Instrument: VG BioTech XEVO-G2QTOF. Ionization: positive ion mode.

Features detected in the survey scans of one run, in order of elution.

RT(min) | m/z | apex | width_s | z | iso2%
12.49 | 569.363 | 3.4e2 | 4 | - | -
12.49 | 381.167 | 2.4e2 | 6 | - | -
12.49 | 347.178 | 1.6e2 | 7 | - | -
12.49 | 242.279 | 1.3e2 | 8 | - | -
12.50 | 731.148 | 1.5e2 | 4 | - | -
12.50 | 284.336 | 1.3e2 | 3 | - | -
12.52 | 233.079 | 3.0e2 | 8 | - | -
12.52 | 136.019 | 2.2e2 | 3 | - | -
12.53 | 231.101 | 3.3e2 | 9 | - | -
12.53 | 234.959 | 3.1e2 | 4 | - | -
12.53 | 383.191 | 1.3e2 | 3 | - | -
12.53 | 122.924 | 2.3e2 | 7 | - | -
12.53 | 365.166 | 2.2e2 | 7 | - | -
12.53 | 189.964 | 1.7e2 | 6 | - | -
12.55 | 354.403 | 3.7e2 | 5 | - | -
12.55 | 111.019 | 2.3e2 | 6 | - | -
12.55 | 335.208 | 2.3e2 | 7 | - | -
12.55 | 189.957 | 1.5e2 | 4 | - | -
12.58 | 207.159 | 2.9e2 | 20 | - | -
12.58 | 284.332 | 2.0e2 | 4 | - | -
12.58 | 132.137 | 1.3e2 | 13 | - | -
12.58 | 279.089 | 1.2e2 | 7 | - | -
12.59 | 187.126 | 3.0e2 | 6 | - | -
12.59 | 103.955 | 2.0e2 | 6 | - | -
12.59 | 383.176 | 1.8e2 | 9 | - | -
12.59 | 139.913 | 1.5e2 | 13 | - | -
12.59 | 100.110 | 1.4e2 | 6 | - | -
12.60 | 379.154 | 1.5e2 | 4 | - | -
12.60 | 237.150 | 1.5e2 | 5 | - | -
12.61 | 182.189 | 3.9e2 | 4 | 1 | -
12.61 | 363.159 | 1.7e2 | 3 | - | -
12.62 | 399.190 | 2.4e2 | 4 | - | -
12.62 | 240.162 | 2.4e2 | 7 | - | -
12.62 | 231.097 | 2.1e2 | 7 | - | -
12.62 | 565.144 | 2.1e2 | 5 | - | -
12.62 | 279.098 | 1.6e2 | 9 | - | -
12.63 | 236.966 | 3.6e2 | 3 | - | -
12.63 | 353.213 | 2.2e2 | 3 | - | -
12.63 | 191.960 | 1.6e2 | 6 | - | -
12.63 | 385.198 | 1.5e2 | 6 | - | -
12.63 | 202.180 | 1.7e2 | 8 | - | -
12.63 | 321.131 | 1.5e2 | 4 | - | -
12.63 | 517.300 | 1.3e2 | 7 | - | -
12.63 | 519.298 | 1.3e2 | 7 | - | -
12.64 | 351.190 | 3.2e2 | 11 | - | -
12.64 | 121.066 | 3.0e2 | 9 | - | -
12.64 | 103.132 | 1.9e2 | 11 | - | -
12.64 | 317.130 | 1.2e2 | 8 | - | -
12.65 | 429.237 | 1.9e2 | 6 | - | -
12.65 | 399.203 | 1.9e2 | 2 | - | -
12.65 | 142.099 | 1.4e2 | 9 | - | -
12.65 | 375.218 | 1.4e2 | 4 | - | -
12.65 | 112.088 | 3.8e2 | 7 | - | -
12.65 | 367.180 | 3.7e2 | 3 | - | -
12.65 | 171.148 | 3.6e2 | 12 | - | -
12.65 | 170.097 | 2.1e2 | 10 | - | -
12.65 | 428.999 | 1.6e2 | 5 | - | -
12.66 | 233.080 | 2.3e2 | 8 | - | -
12.67 | 224.168 | 2.0e2 | 6 | - | -
12.67 | 381.174 | 1.9e2 | 9 | - | -
12.67 | 145.985 | 1.6e2 | 4 | - | -
12.67 | 120.056 | 1.4e2 | 1 | - | -
12.67 | 114.092 | 1.4e2 | 6 | - | -
12.68 | 565.155 | 2.5e2 | 4 | - | -
12.68 | 347.179 | 1.8e2 | 6 | - | -
12.68 | 290.140 | 1.3e2 | 3 | - | -
12.68 | 112.085 | 3.3e2 | 3 | - | -
12.68 | 129.068 | 1.6e2 | 5 | - | -
12.68 | 191.964 | 1.4e2 | 4 | - | -
12.68 | 79.023 | 1.3e2 | 6 | - | -
12.69 | 413.169 | 1.7e2 | 5 | - | -
12.69 | 128.109 | 1.2e2 | 8 | - | -
12.72 | 111.090 | 3.1e2 | 6 | - | -
12.72 | 229.140 | 1.4e2 | 5 | - | -
12.73 | 275.124 | 1.9e2 | 6 | - | -
12.73 | 121.061 | 1.6e2 | 4 | - | -
12.73 | 158.152 | 1.6e2 | 5 | - | -
12.74 | 338.344 | 2.2e2 | 6 | - | -
12.74 | 429.229 | 1.7e2 | 4 | - | -
12.74 | 411.220 | 1.4e2 | 5 | - | -
12.74 | 236.963 | 4.2e2 | 7 | - | -
12.74 | 231.101 | 3.3e2 | 3 | - | -
12.74 | 381.164 | 3.1e2 | 2 | - | -
12.74 | 337.213 | 2.0e2 | 2 | - | -
12.74 | 122.926 | 1.5e2 | 6 | - | -
12.74 | 182.191 | 1.4e2 | 3 | - | -
12.75 | 365.176 | 2.5e2 | 15 | - | -
12.75 | 565.137 | 2.1e2 | 4 | - | -
12.75 | 279.097 | 1.8e2 | 7 | - | -
12.76 | 100.110 | 1.4e2 | 6 | - | -
12.78 | 449.116 | 2.3e2 | 7 | - | -
12.80 | 125.971 | 3.8e2 | 5 | - | -
12.80 | 172.984 | 2.7e2 | 5 | - | -
12.80 | 231.970 | 2.6e2 | 6 | - | -
12.80 | 127.966 | 1.7e2 | 8 | - | -
12.82 | 91.008 | 3.3e2 | 6 | - | -
12.82 | 100.509 | 1.5e2 | 7 | - | -
12.83 | 160.982 | 2.9e2 | 5 | - | -
12.83 | 180.007 | 2.3e2 | 5 | - | -
12.83 | 129.017 | 1.4e2 | 8 | - | -
12.86 | 147.928 | 1.3e2 | 6 | - | -
12.86 | 191.475 | 1.3e2 | 6 | - | -
12.87 | 140.949 | 2.3e2 | 6 | - | -
12.88 | 124.957 | 1.6e2 | 3 | - | -
12.89 | 130.007 | 4.8e2 | 6 | - | -
12.89 | 151.982 | 2.9e2 | 6 | - | -
12.90 | 176.952 | 3.8e2 | 1 | - | -
12.90 | 242.983 | 3.4e2 | 5 | - | -
12.90 | 166.953 | 1.6e2 | 2 | - | -
12.90 | 200.973 | 1.5e2 | 3 | - | -
12.90 | 168.998 | 1.3e2 | 6 | - | -
12.90 | 143.043 | 1.6e2 | 3 | - | -
12.90 | 158.983 | 1.6e2 | 4 | - | -
12.91 | 284.912 | 4.5e2 | 4 | - | -
12.91 | 125.964 | 2.5e2 | 8 | - | -
12.91 | 160.982 | 4.1e2 | 3 | - | -
12.91 | 252.917 | 2.2e2 | 6 | - | -
12.91 | 253.910 | 2.0e2 | 2 | - | -
12.91 | 166.982 | 1.6e2 | 3 | - | -
12.91 | 153.011 | 1.3e2 | 2 | - | -
12.91 | 250.921 | 1.2e2 | 2 | - | -
12.92 | 249.912 | 3.4e2 | 3 | - | -
12.92 | 258.910 | 3.4e2 | 4 | - | -
12.92 | 201.976 | 2.7e2 | 2 | - | -
12.92 | 190.959 | 2.0e2 | 2 | - | -
12.92 | 229.932 | 1.9e2 | 2 | - | -
12.92 | 89.501 | 2.0e2 | 3 | - | -
12.92 | 146.982 | 1.8e2 | 2 | - | -
12.92 | 193.008 | 1.3e2 | 4 | - | -
12.92 | 215.887 | 1.3e2 | 2 | - | -
12.92 | 341.807 | 2.8e2 | 3 | - | -
12.92 | 149.931 | 2.7e2 | 4 | - | -
12.92 | 154.962 | 2.3e2 | 3 | - | -
12.92 | 150.991 | 1.6e2 | 4 | - | -
12.92 | 280.917 | 1.4e2 | 2 | - | -
12.93 | 140.951 | 3.4e2 | 8 | - | -
12.93 | 195.988 | 2.8e2 | 5 | - | -
12.93 | 354.847 | 2.7e2 | 2 | - | -
12.93 | 143.037 | 2.7e2 | 2 | - | -
12.93 | 313.815 | 2.7e2 | 2 | - | -
12.93 | 213.891 | 2.2e2 | 7 | - | -
12.93 | 243.887 | 1.9e2 | 5 | - | -
12.93 | 183.960 | 1.7e2 | 2 | - | -
12.93 | 274.859 | 1.5e2 | 4 | - | -
12.93 | 315.889 | 1.4e2 | 2 | - | -
12.93 | 242.895 | 1.3e2 | 2 | - | -
12.94 | 144.985 | 3.3e2 | 7 | - | -
12.94 | 108.962 | 2.6e2 | 6 | - | -
12.94 | 239.887 | 2.0e2 | 2 | 1 | -
12.94 | 179.995 | 1.5e2 | 7 | - | -
12.95 | 144.980 | 4.8e2 | 5 | - | -
12.95 | 102.013 | 3.0e2 | 9 | - | -
12.95 | 146.978 | 2.7e2 | 5 | - | -
12.95 | 242.884 | 2.2e2 | 6 | - | -
12.95 | 171.148 | 1.2e2 | 2 | - | -
12.96 | 156.988 | 3.1e2 | 10 | - | -
12.96 | 127.972 | 2.5e2 | 6 | - | -
12.96 | 242.980 | 2.1e2 | 11 | - | -
12.96 | 147.928 | 1.6e2 | 5 | - | -
12.96 | 174.955 | 1.6e2 | 9 | - | -
12.96 | 214.896 | 1.3e2 | 6 | - | -
12.97 | 141.978 | 1.2e2 | 5 | - | -
13.00 | 181.979 | 2.9e2 | 9 | - | -
13.00 | 137.987 | 2.6e2 | 13 | - | -
13.00 | 178.992 | 1.6e2 | 16 | - | -
13.00 | 196.990 | 1.4e2 | 5 | - | -
13.00 | 131.534 | 1.3e2 | 4 | - | -
13.01 | 110.521 | 4.7e2 | 13 | - | -
13.01 | 109.021 | 3.7e2 | 6 | - | -
13.01 | 152.995 | 1.8e2 | 8 | - | -
13.01 | 326.903 | 1.6e2 | 8 | - | -
13.01 | 188.958 | 1.6e2 | 6 | - | -
13.01 | 234.948 | 1.4e2 | 6 | - | -
13.03 | 115.965 | 2.0e2 | 13 | - | -
13.03 | 219.926 | 1.8e2 | 8 | - | -
13.04 | 140.995 | 2.1e2 | 9 | - | -
13.04 | 111.983 | 2.1e2 | 12 | - | -
13.04 | 152.992 | 2.1e2 | 6 | - | -
13.04 | 193.932 | 2.1e2 | 8 | - | -
13.04 | 111.967 | 1.7e2 | 11 | - | -
13.04 | 199.980 | 1.4e2 | 6 | - | -
13.06 | 172.956 | 2.5e2 | 8 | - | -
13.08 | 114.966 | 2.1e2 | 11 | - | -
13.08 | 147.970 | 1.9e2 | 10 | - | -
13.09 | 242.896 | 2.3e2 | 8 | - | -
13.09 | 155.988 | 1.5e2 | 7 | - | -
13.10 | 199.988 | 4.1e2 | 18 | - | -
13.10 | 156.964 | 3.7e2 | 19 | - | -
13.13 | 143.957 | 3.2e2 | 9 | - | -
13.13 | 90.008 | 2.2e2 | 6 | - | -
13.13 | 168.968 | 1.7e2 | 14 | - | -
13.13 | 109.025 | 1.6e2 | 6 | - | -
13.13 | 167.985 | 1.3e2 | 5 | - | -
13.13 | 143.041 | 1.2e2 | 6 | - | -
13.14 | 180.989 | 3.3e2 | 9 | - | -
13.16 | 112.955 | 2.1e2 | 9 | - | -
13.17 | 97.971 | 2.6e2 | 3 | - | -
13.18 | 219.931 | 1.5e2 | 9 | - | -
13.18 | 140.962 | 1.3e2 | 4 | - | -
13.19 | 183.986 | 3.6e2 | 4 | - | -
